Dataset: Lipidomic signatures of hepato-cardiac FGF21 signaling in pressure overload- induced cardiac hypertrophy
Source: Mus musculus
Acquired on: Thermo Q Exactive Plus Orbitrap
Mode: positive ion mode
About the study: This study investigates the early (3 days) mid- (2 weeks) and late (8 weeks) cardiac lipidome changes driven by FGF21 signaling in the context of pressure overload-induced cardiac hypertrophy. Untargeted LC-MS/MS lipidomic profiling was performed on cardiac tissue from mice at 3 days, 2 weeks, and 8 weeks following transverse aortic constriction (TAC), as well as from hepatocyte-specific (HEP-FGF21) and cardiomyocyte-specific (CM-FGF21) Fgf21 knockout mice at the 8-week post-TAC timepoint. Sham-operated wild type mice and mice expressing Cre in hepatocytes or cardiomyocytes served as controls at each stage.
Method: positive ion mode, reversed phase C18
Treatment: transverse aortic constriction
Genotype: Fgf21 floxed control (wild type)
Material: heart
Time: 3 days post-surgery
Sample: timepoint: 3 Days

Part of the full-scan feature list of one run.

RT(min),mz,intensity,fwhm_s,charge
6.68,194.1171,4.6e5,20,-
6.68,850.6046,4.4e5,11,1
6.68,804.5914,3.7e5,17,-
6.68,754.5348,2.6e5,6,-
6.68,300.2007,1.2e5,17,-
6.68,332.2058,9.4e4,16,-
6.68,184.1804,8.8e4,19,-
6.68,404.2633,8.6e4,13,-
6.68,302.3045,8.4e4,9,-
6.68,270.3147,8.0e4,10,-
6.68,432.2946,7.2e4,10,-
6.68,446.3102,7.1e4,12,-
6.68,167.1063,6.7e4,13,-
6.68,540.5340,6.5e4,9,-
6.70,909.5449,6.2e5,7,1
6.70,171.1852,5.5e5,56,1
6.70,186.0577,5.3e5,22,-
6.70,932.6197,5.2e5,8,1
6.70,946.6365,5.1e5,8,1
6.70,790.6054,4.3e5,10,1
6.70,752.5591,4.1e5,10,1
6.70,830.5500,3.3e5,21,-
6.70,988.6830,2.6e5,6,-
6.70,740.5578,1.8e5,18,-
6.70,290.2680,1.2e5,8,-
6.70,502.3150,1.1e5,13,-
6.70,222.1119,1.1e5,12,-
6.70,364.2318,8.8e4,12,-
6.70,168.1015,7.8e4,11,-
6.70,211.1323,7.4e4,19,-
6.70,706.5836,6.9e4,6,-
6.73,818.6030,7.3e5,11,1
6.73,341.3040,6.6e5,8,-
6.73,645.5441,3.9e5,7,1
6.73,974.6671,3.3e5,6,1
6.73,884.6141,3.0e5,12,1
6.73,583.3230,2.7e5,7,-
6.73,603.5341,2.4e5,6,-
6.73,361.2727,2.1e5,8,-
6.73,774.5798,1.8e5,11,-
6.73,212.2116,1.1e5,19,-
6.73,305.3023,1.0e5,21,-
6.76,786.5017,8.4e5,12,1
6.76,1496.0650,6.1e5,11,1
6.76,796.5831,5.5e5,11,1
6.76,872.6801,3.9e5,10,-
6.76,805.5942,2.5e5,13,-
6.76,391.2831,2.3e5,40,-
6.79,193.4911,2.7e5,8,-
6.79,958.6301,2.1e5,10,-
6.79,899.6461,2.0e5,11,-
6.79,191.2533,1.7e5,6,-
6.79,765.2142,1.5e5,8,-
6.79,193.6149,1.4e5,7,-
6.79,195.1375,9.5e4,23,-
6.82,865.6413,1.2e6,9,-
6.82,930.6043,1.1e6,9,1
6.82,623.4789,9.6e5,7,1
6.82,193.3661,7.3e5,8,-
6.82,913.5780,4.5e5,10,1
6.82,798.5392,4.2e5,10,1
6.82,193.4892,4.1e5,8,-
6.82,193.3636,4.1e5,7,-
6.82,193.4936,3.6e5,8,-
6.82,191.2555,2.3e5,7,-
6.82,371.3146,2.3e5,48,-
6.82,193.6167,2.1e5,6,-
6.82,193.4869,2.0e5,8,-
6.82,840.6020,2.0e5,14,-
6.82,879.6561,1.9e5,11,-
6.82,907.1416,1.9e5,9,-
6.82,763.8247,1.9e5,7,-
6.82,930.5815,1.7e5,6,-
6.82,362.3680,1.4e5,37,-
6.84,195.7665,5.5e5,9,-
6.84,195.7639,3.3e5,9,-
6.84,826.6045,2.9e5,15,-
6.84,783.2816,2.6e5,9,-
6.84,604.7624,1.9e5,19,3
6.86,623.4710,6.0e5,3,1
6.86,850.5576,2.0e5,9,-
6.86,228.1952,1.6e5,23,-
6.86,432.2792,9.6e4,29,-
6.87,866.6221,5.3e5,7,-
6.87,1486.0231,3.0e5,5,1
6.87,198.8518,1.6e5,9,-
6.87,623.4573,1.4e5,8,-
6.89,804.5498,1.4e6,12,1
6.89,760.5281,1.2e6,12,1
6.89,818.5656,3.0e5,17,-
6.89,740.5435,2.2e5,9,-
6.89,424.4864,2.0e5,32,-
6.89,728.5232,2.0e5,8,-
6.89,242.2836,1.1e5,9,-
6.91,551.5023,4.1e5,9,1
6.91,383.3661,2.5e5,6,-
6.91,198.9757,1.5e5,8,-
6.91,198.9734,1.1e5,6,-
6.91,198.9799,1.1e5,7,-
6.91,327.0072,1.0e5,21,-
6.94,649.4728,2.2e5,11,-
6.94,415.2105,1.8e5,12,-
6.94,198.9819,1.1e5,5,-
6.94,183.1012,1.0e5,9,-
6.94,153.1382,1.0e5,10,-
6.94,222.1483,8.8e4,11,-
6.94,168.1015,8.3e4,7,-
6.96,768.5912,1.3e6,11,1
6.96,649.4996,2.6e5,11,-
6.96,779.5766,1.7e5,9,-
6.96,169.0855,1.7e5,28,-
6.96,202.2705,1.6e5,7,-
6.96,196.6323,1.2e5,7,-
6.97,877.6399,9.1e5,9,1
6.97,812.5165,8.9e5,8,1
6.97,866.6359,8.5e5,7,1
6.97,880.5674,6.5e5,7,1
6.97,199.8705,2.4e5,6,-
6.97,651.4966,1.6e5,7,-
6.97,167.1175,1.3e5,14,-
6.97,202.2682,1.2e5,7,-
6.97,240.2427,1.0e5,11,-
7.00,754.5728,3.1e5,9,-
7.00,567.9101,2.6e5,8,-
7.00,863.5429,2.5e5,6,-
7.00,682.5613,2.1e5,6,-
7.00,805.5919,1.8e5,8,-
7.00,199.8683,1.4e5,7,-
7.00,168.1572,1.2e5,12,-
7.02,793.5301,7.9e5,6,-
7.02,891.6576,7.0e5,8,1
7.02,649.4857,4.5e5,8,1
7.02,339.2884,3.5e5,14,-
7.02,620.1067,3.2e5,12,3
7.02,717.5901,2.3e5,8,-
7.02,170.0960,8.9e4,38,-
7.04,619.4379,6.4e5,10,1
7.04,700.5705,6.1e5,8,1
7.04,928.6509,3.6e5,7,2
7.04,465.0807,3.1e5,11,-
7.04,877.6235,1.6e5,5,-
7.05,736.5846,6.2e5,9,1
7.05,817.6231,4.2e5,17,-
7.05,848.6255,3.5e5,12,-
7.05,804.5862,2.8e5,8,-
7.05,313.2727,2.6e5,13,-
7.05,729.5252,1.7e5,16,-
7.05,195.7419,1.4e5,6,-
7.07,659.4912,5.1e5,8,2
7.07,440.3303,2.9e5,8,-
7.07,1463.1475,2.2e5,6,1
7.07,195.7435,1.5e5,9,-
7.07,193.5753,1.2e5,12,-
7.09,619.7725,5.2e5,11,-
7.09,193.5770,3.3e5,8,-
7.09,828.6524,2.3e5,7,-
7.09,439.9958,2.1e5,10,-
7.09,1490.1121,2.1e5,11,-
7.09,484.3834,1.6e5,14,-
7.09,166.0624,1.3e5,10,-
7.11,193.5796,6.1e5,10,-
7.11,193.7012,3.5e5,6,-
7.11,743.5790,2.9e5,10,-
7.11,193.8223,1.3e5,6,-
7.13,720.5542,7.4e5,13,-
7.13,816.6195,7.3e5,15,-
7.13,189.7657,7.2e5,8,-
7.13,832.5660,4.3e5,7,1
7.13,226.1197,3.2e5,5,-
7.13,189.7632,3.0e5,8,-
7.13,780.5892,2.8e5,11,-
7.13,680.5238,2.3e5,4,-
7.13,771.5885,2.3e5,8,-
7.13,658.5405,1.7e5,22,-
7.13,193.8303,1.7e5,7,-
7.13,193.6983,1.7e5,11,-
7.13,193.8283,1.1e5,6,-
7.15,759.2523,3.6e5,11,-
7.15,828.6556,2.3e5,5,-
7.15,445.3666,2.1e5,7,-
7.15,797.5255,1.9e5,9,-
7.15,193.7063,1.5e5,9,-
7.15,189.5141,9.4e4,5,-
7.15,329.0043,8.9e4,42,-
7.16,567.9096,2.7e5,7,2
7.16,802.6038,2.1e5,15,-
7.16,1182.3122,1.9e5,6,-
7.16,396.3310,1.5e5,18,-
7.18,838.5571,1.2e6,15,1
7.18,690.5072,3.5e5,12,1
7.18,757.8810,2.7e5,7,-
7.18,814.5483,2.4e5,8,-
7.18,517.8835,2.3e5,6,2
7.18,440.3572,1.5e5,36,-
7.19,768.5494,2.2e5,5,-
7.19,1166.8113,1.5e5,4,-
7.19,305.3023,1.2e5,22,-
7.19,239.1272,7.5e4,68,-
7.21,796.5221,3.4e5,12,-
7.21,698.5115,3.4e5,10,1
7.21,742.5759,3.1e5,12,-
7.21,805.5537,1.6e5,15,-
7.21,212.2117,1.0e5,5,-
7.22,430.3802,1.1e6,7,1
7.22,865.6489,3.4e5,7,-
7.22,710.5117,2.4e5,7,-
7.22,1482.0846,2.0e5,6,1
7.24,429.3718,1.2e6,7,-
7.24,433.3286,2.8e5,10,-
7.24,1475.1487,1.2e5,5,-
7.24,486.3546,1.1e5,66,-
7.24,526.4307,1.1e5,72,-
7.24,186.1848,7.0e4,11,-
7.27,867.5842,1.4e6,11,1
7.28,651.5344,1.0e6,12,1
7.28,169.1696,6.9e5,11,-
7.28,937.6615,2.5e5,12,1
7.28,828.5476,1.4e5,12,-
7.28,605.3153,1.1e5,5,-
7.28,168.1573,9.3e4,37,-
7.28,334.1852,7.6e4,9,-
7.28,171.1376,7.3e4,20,-
7.28,707.5421,6.7e4,6,-
7.30,842.5650,6.4e5,12,1
7.30,850.5571,5.7e5,14,1
7.30,195.1223,1.7e5,10,-
7.30,192.8521,1.4e5,12,-
7.30,748.5846,1.3e5,9,-
7.30,156.1380,1.2e5,7,-
7.30,812.5243,1.1e5,7,1
7.30,275.2767,7.0e4,14,-
7.30,170.1172,6.9e4,9,-
7.30,284.3304,6.2e4,16,-
7.31,1498.0817,4.3e5,8,1
7.31,824.5772,4.0e5,7,1
7.31,599.5024,3.8e5,8,1
7.31,878.6367,2.0e5,14,1
7.31,1205.3331,1.2e5,7,-
7.31,628.5380,1.1e5,10,-
7.31,599.4767,9.5e4,10,-
7.31,425.4900,8.2e4,19,-
7.31,269.2467,7.7e4,33,-
7.31,827.5600,6.5e4,11,-
7.33,1480.0347,5.9e5,7,1
7.33,762.5032,3.4e5,9,1
7.33,822.5392,2.8e5,9,-
7.33,484.3835,1.5e5,68,-
7.33,161.1070,1.4e5,72,-
7.33,841.6391,1.4e5,6,-
7.33,240.2428,1.2e5,25,-
7.33,785.3004,1.1e5,7,-
7.33,372.2219,9.0e4,11,-
7.33,200.5691,8.2e4,6,-
7.33,192.9805,6.4e4,8,-
7.33,196.2676,6.2e4,8,-
7.35,164.1430,3.7e5,28,1
7.35,730.5750,2.4e5,16,1
7.35,828.6213,2.2e5,14,-
7.35,827.6255,2.1e5,7,-
7.35,749.6158,2.0e5,7,1
7.35,736.5283,1.6e5,13,1
7.35,874.6419,1.4e5,11,-
7.35,901.6630,1.0e5,9,-
7.35,731.6073,8.7e4,6,-
7.35,757.5597,8.6e4,7,-
7.35,330.2629,7.0e4,11,-
7.35,237.1478,6.6e4,8,-
7.35,227.1999,6.1e4,6,-
7.36,762.6004,1.6e5,8,-
7.36,195.1222,1.4e5,4,-
7.36,196.2699,1.3e5,8,-
7.36,887.5060,9.9e4,10,1
7.36,496.4200,9.5e4,25,-
7.36,783.8614,8.6e4,6,-
7.36,302.1954,8.3e4,58,-
7.36,164.1067,6.9e4,21,-
7.36,369.4275,6.3e4,22,-
7.38,788.5425,1.4e6,10,1
7.38,842.6362,7.4e5,16,1
7.38,766.5743,2.5e5,3,-
7.38,690.5425,2.3e5,11,1
7.38,837.0712,1.7e5,16,1
7.38,1192.8269,8.5e4,6,-
7.38,193.1219,7.1e4,24,-
7.38,751.5464,6.5e4,6,-
7.39,169.1696,8.5e5,18,-
7.39,239.1483,2.4e5,67,-
7.39,283.1743,1.4e5,75,-
7.39,558.3838,1.4e5,19,-
7.39,559.0525,1.1e5,17,-
7.39,755.5398,1.1e5,8,-
7.39,768.5891,9.9e4,12,-
7.39,862.6207,9.1e4,9,-
7.40,167.1539,6.8e5,11,-
7.40,852.6078,1.2e5,11,-
7.40,172.1885,7.8e4,69,-
7.40,781.5941,7.5e4,8,-
7.42,186.0577,4.1e5,17,-
7.42,848.6055,3.3e5,12,-
7.42,776.5522,2.7e5,8,-
7.42,620.1068,1.8e5,12,3
7.42,823.5424,1.4e5,12,-
7.42,532.8889,1.2e5,8,-
7.42,640.5875,1.2e5,9,-
7.42,332.2059,7.0e4,15,-
7.42,339.3443,6.9e4,19,-
7.42,226.1584,6.9e4,17,-
7.43,924.2681,8.1e4,7,-
7.45,787.5765,5.7e5,5,1
7.45,837.5724,1.6e5,14,1
7.45,558.7182,1.5e5,18,-
7.45,1478.1120,1.2e5,9,1
7.45,284.1695,6.1e4,14,-
7.47,847.6024,9.5e5,13,-
7.47,465.0809,1.3e5,10,-
7.47,464.8299,1.2e5,10,2
7.47,242.2836,1.2e5,74,-
7.47,926.2673,7.8e4,4,-
7.47,849.6090,7.2e4,12,-
7.47,334.2215,6.7e4,14,-
7.48,790.5216,5.1e5,10,-
7.48,619.4381,2.7e5,9,3
7.48,468.6629,2.7e5,10,3
7.48,494.8807,2.2e5,13,2
7.48,928.6524,1.4e5,11,2
7.48,760.5286,1.2e5,13,1
7.48,798.5325,7.1e4,11,-
7.48,212.1276,7.0e4,16,-
7.48,162.1273,6.5e4,32,-
7.50,730.5405,1.3e6,7,1
7.50,816.5507,4.8e5,7,1
7.50,1403.9742,2.1e5,9,1
7.50,830.5455,2.0e5,14,1
7.50,482.4043,1.4e5,71,-
7.50,227.1748,7.3e4,30,-
7.50,789.5054,6.7e4,7,-
7.50,272.1848,6.5e4,24,-
7.52,906.6053,1.2e6,8,1
7.52,702.4918,7.8e5,10,2
7.52,850.6418,7.7e5,13,1
7.52,788.5223,4.2e5,13,1
7.52,906.5822,1.9e5,8,1
7.52,988.7539,9.5e4,9,1
7.52,346.2215,8.6e4,29,-
7.52,358.2579,7.7e4,15,-
7.52,788.5030,7.6e4,10,-
7.52,769.5934,7.3e4,11,-
7.52,183.0777,7.2e4,21,-
7.52,227.2000,7.0e4,7,-
7.52,432.2947,6.8e4,26,-
7.53,791.5611,1.3e6,9,-
7.53,889.5790,6.1e5,8,1
7.53,185.9830,1.5e5,64,-
7.53,653.5497,1.4e5,7,1
7.53,868.6410,1.0e5,10,-
7.53,1486.0808,9.7e4,8,1
7.53,625.4858,8.0e4,14,-
7.53,930.6052,7.9e4,8,1
7.53,170.0961,7.6e4,66,-
7.53,234.0967,6.5e4,13,-
7.53,909.6682,6.3e4,10,-
7.55,744.5541,7.0e5,11,1
7.55,625.5186,4.3e5,10,1
7.55,853.6405,3.2e5,10,1
7.55,867.6583,1.8e5,9,1
7.55,911.5604,7.8e4,6,-
7.55,910.6717,6.1e4,5,-
7.56,164.1431,4.1e5,13,-
7.56,625.4978,1.2e5,9,-
7.56,850.6221,9.1e4,9,1
7.56,925.6994,7.4e4,12,-
7.56,258.2784,7.4e4,28,-
7.58,186.0577,4.9e5,23,-
7.58,552.4615,1.5e5,8,-
7.58,184.1805,1.1e5,58,-
7.58,388.2684,6.6e4,24,-
7.58,804.4908,6.5e4,7,-
7.60,167.1539,6.8e5,12,-
7.60,171.1851,5.5e5,7,-
7.60,1482.0489,3.1e5,8,1
7.60,791.5248,2.1e5,9,-
7.60,840.5861,1.2e5,9,-
7.60,852.5636,9.0e4,14,-
7.60,799.5936,7.9e4,8,-
7.62,224.1276,1.3e6,21,-
7.62,738.5041,2.5e5,9,1
7.62,779.5694,1.5e5,8,-
7.62,228.1953,1.3e5,57,-
7.62,856.5802,1.3e5,7,1
7.62,841.5880,1.1e5,6,-
7.62,390.2844,9.4e4,53,-
7.62,460.2682,8.0e4,16,-
7.62,892.6523,7.4e4,7,-
7.64,575.5024,5.0e5,8,1
7.64,519.7130,2.0e5,9,3
7.64,195.1223,1.9e5,20,-
7.64,1432.0335,1.8e5,7,1
7.64,445.3667,1.2e5,7,-
7.64,1474.0802,1.2e5,8,1
7.64,614.4834,8.7e4,63,-
